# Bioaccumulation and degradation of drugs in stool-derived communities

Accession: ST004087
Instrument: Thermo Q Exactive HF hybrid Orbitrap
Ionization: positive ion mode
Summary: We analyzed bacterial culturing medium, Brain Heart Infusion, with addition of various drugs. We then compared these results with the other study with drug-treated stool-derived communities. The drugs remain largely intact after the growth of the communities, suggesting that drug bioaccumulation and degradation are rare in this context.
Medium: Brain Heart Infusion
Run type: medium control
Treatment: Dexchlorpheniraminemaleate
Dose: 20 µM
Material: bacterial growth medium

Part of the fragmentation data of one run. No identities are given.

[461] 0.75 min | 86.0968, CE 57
#1 68.0500 107
#2 69.0340 1000
#3 69.0704 104
#4 86.0969 188

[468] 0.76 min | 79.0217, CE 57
#1 61.0113 246
#2 62.0191 73
#3 62.9906 39
#4 63.9983 1000
#5 79.0218 908

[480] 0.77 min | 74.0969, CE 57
#1 56.0501 10
#2 57.0705 11
#3 74.0970 1000

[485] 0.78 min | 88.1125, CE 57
#1 70.0658 69
#2 71.0498 186
#3 88.1125 1000

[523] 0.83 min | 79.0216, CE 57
#1 61.0112 250
#2 62.0191 72
#3 62.9905 43
#4 63.9983 1000
#5 79.0217 923

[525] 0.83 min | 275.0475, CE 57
#1 117.0575 19
#2 118.0654 40
#3 125.0154 29
#4 166.0656 14
#5 167.0731 281
#6 180.0806 19
#7 194.0968 17
#8 201.0340 33
#9 202.0417 29
#10 230.0732 1000

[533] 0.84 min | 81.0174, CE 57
#1 63.0070 250
#2 64.0149 76
#3 64.9863 36
#4 65.9941 1000
#5 81.0175 941

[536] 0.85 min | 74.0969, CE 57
#1 56.0501 9
#2 57.0705 15
#3 74.0970 1000

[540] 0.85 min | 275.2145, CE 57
#1 117.0576 18
#2 118.0653 34
#3 125.0155 26
#4 166.0654 13
#5 167.0730 248
#6 180.0809 16
#7 194.0966 15
#8 201.0343 25
#9 202.0416 26
#10 230.0731 1000

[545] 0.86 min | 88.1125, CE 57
#1 60.0814 33
#2 70.0657 83
#3 71.0496 28
#4 88.1125 1000

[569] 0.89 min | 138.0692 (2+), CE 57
#1 82.0656 28
#2 118.0650 56
#3 119.0735 61
#4 125.0153 65
#5 138.0693 185
#6 167.0731 460
#7 168.0809 214
#8 202.0418 417
#9 203.0496 1000
#10 204.0529 93

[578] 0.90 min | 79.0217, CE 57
#1 61.0112 228
#2 62.0191 65
#3 62.9905 39
#4 63.9983 1000
#5 79.0217 951

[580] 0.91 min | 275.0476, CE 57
#1 91.0547 25
#2 117.0575 35
#3 118.0654 69
#4 125.0154 44
#5 166.0655 28
#6 167.0731 503
#7 180.0809 25
#8 194.0963 32
#9 201.0340 42
#10 230.0732 1000

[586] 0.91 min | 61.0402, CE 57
#1 61.0112 36
#2 61.0402 1000

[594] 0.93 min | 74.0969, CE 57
#1 56.0500 14
#2 57.0704 15
#3 74.0970 1000

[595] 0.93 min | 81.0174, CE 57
#1 63.0070 243
#2 64.0149 79
#3 64.9862 43
#4 65.9941 1000
#5 81.0175 983

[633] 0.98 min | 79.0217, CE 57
#1 61.0112 236
#2 62.0190 72
#3 62.9905 38
#4 63.9983 1000
#5 79.0217 952

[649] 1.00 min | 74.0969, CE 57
#1 56.0501 16
#2 56.0715 5
#3 57.0705 15
#4 64.9930 5
#5 74.0970 1000

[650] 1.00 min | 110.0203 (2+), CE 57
#1 67.0422 177
#2 68.0500 164
#3 69.0450 132
#4 82.0659 234
#5 87.0046 1000
#6 96.0098 173
#7 100.0809 159
#8 113.9641 361
#9 131.9749 185
#10 178.9719 136

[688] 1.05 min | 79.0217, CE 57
#1 61.0113 229
#2 62.0191 70
#3 62.9905 36
#4 63.9983 1000
#5 79.0217 957

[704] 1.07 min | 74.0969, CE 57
#1 56.0500 11
#2 57.0705 12
#3 74.0970 1000

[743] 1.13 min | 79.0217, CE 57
#1 61.0112 230
#2 62.0191 68
#3 62.9905 37
#4 63.9983 1000
#5 79.0217 882

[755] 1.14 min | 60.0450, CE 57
#1 60.0450 1000
#2 60.0814 28

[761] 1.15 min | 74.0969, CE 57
#1 56.0501 13
#2 57.0705 13
#3 59.0558 6
#4 74.0970 1000

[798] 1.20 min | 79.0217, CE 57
#1 61.0112 234
#2 62.0191 77
#3 62.9905 42
#4 63.9983 1000
#5 79.0217 922

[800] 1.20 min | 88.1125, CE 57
#1 64.5854 23
#2 65.3371 18
#3 70.0656 51
#4 81.5144 21
#5 88.1125 1000

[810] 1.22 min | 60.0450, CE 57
#1 60.0450 1000
#2 60.0814 25

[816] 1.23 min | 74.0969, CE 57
#1 56.0502 12
#2 57.0704 14
#3 74.0969 1000

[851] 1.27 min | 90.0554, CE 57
#1 72.0812 655
#2 72.8180 407
#3 90.0554 1000

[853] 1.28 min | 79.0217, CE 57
#1 61.0113 242
#2 62.0191 70
#3 62.9905 37
#4 63.9983 1000
#5 79.0217 931

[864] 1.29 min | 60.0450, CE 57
#1 60.0450 1000
#2 60.0814 30

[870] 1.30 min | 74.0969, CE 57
#1 56.0501 19
#2 57.0340 7
#3 57.0705 22
#4 74.0970 1000

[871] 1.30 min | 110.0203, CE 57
#1 82.0657 294
#2 87.0046 1000
#3 96.0098 389

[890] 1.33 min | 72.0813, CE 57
#1 53.0392 59
#2 55.0549 1000
#3 56.0501 126
#4 57.0579 474
#5 72.0813 790

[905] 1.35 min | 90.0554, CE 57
#1 51.3419 390
#2 51.7402 380
#3 62.2603 337
#4 66.6827 405
#5 72.0812 1000
#6 90.0551 780

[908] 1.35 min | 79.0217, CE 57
#1 61.0113 230
#2 62.0191 72
#3 62.9905 41
#4 63.9983 1000
#5 79.0217 980

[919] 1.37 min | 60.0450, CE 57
#1 60.0450 1000
#2 60.0813 31

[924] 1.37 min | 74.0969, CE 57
#1 56.0501 21
#2 57.0341 8
#3 57.0704 23
#4 74.0970 1000

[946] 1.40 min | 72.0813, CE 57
#1 53.0392 59
#2 55.0548 1000
#3 56.0501 107
#4 57.0579 430
#5 72.0813 726

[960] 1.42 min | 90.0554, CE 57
#1 72.0814 1000
#2 80.9702 430
#3 82.2052 497
#4 90.0557 937

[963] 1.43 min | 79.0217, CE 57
#1 61.0112 237
#2 62.0191 73
#3 62.9905 34
#4 63.9983 1000
#5 79.0217 986

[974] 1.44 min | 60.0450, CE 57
#1 60.0450 1000
#2 60.0813 30

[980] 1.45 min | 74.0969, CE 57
#1 56.0501 16
#2 57.0705 16
#3 58.0657 81
#4 59.0736 44
#5 74.0970 1000

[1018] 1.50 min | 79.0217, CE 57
#1 61.0112 232
#2 62.0191 74
#3 62.9905 33
#4 63.9983 1000
#5 79.0217 978

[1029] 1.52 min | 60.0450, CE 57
#1 60.0450 1000
#2 60.0814 36

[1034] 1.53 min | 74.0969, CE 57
#1 56.0501 18
#2 57.0705 14
#3 58.0658 70
#4 59.0736 38
#5 74.0970 1000

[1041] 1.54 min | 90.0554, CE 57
#1 51.2681 656
#2 53.3706 649
#3 58.4183 672
#4 60.5462 662
#5 65.3949 689
#6 72.0816 917
#7 83.2720 688
#8 90.0553 1000

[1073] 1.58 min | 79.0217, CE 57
#1 61.0113 233
#2 62.0191 71
#3 62.9905 34
#4 63.9983 1000
#5 79.0217 938

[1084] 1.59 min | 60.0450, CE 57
#1 60.0450 1000
#2 60.0814 30

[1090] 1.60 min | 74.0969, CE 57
#1 56.0501 22
#2 57.0704 20
#3 58.0657 7
#4 59.0734 7
#5 74.0970 1000

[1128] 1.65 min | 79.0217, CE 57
#1 61.0112 239
#2 62.0191 74
#3 62.9905 40
#4 63.9983 1000
#5 79.0217 994

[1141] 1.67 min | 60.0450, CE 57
#1 60.0450 1000
#2 60.0814 116

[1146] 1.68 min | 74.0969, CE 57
#1 56.0501 14
#2 57.0342 5
#3 57.0705 135
#4 74.0970 1000

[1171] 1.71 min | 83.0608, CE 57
#1 55.0548 12
#2 56.0501 105
#3 83.0609 1000

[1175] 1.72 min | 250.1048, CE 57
#1 86.0717 29
#2 114.0665 1000
#3 207.9913 29

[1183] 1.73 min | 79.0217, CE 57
#1 61.0113 227
#2 62.0191 70
#3 62.9905 39
#4 63.9983 1000
#5 79.0217 934

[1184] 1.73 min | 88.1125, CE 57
#1 57.0453 20
#2 60.0814 35
#3 70.0656 59
#4 85.9025 18
#5 88.1125 1000

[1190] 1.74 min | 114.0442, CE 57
#1 72.0449 251
#2 86.0717 1000
#3 104.0821 206

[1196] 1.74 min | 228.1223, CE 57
#1 86.0718 27
#2 114.0665 1000
#3 115.0704 733

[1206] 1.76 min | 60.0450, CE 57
#1 60.0450 1000
#2 60.0643 165
#3 60.0814 153
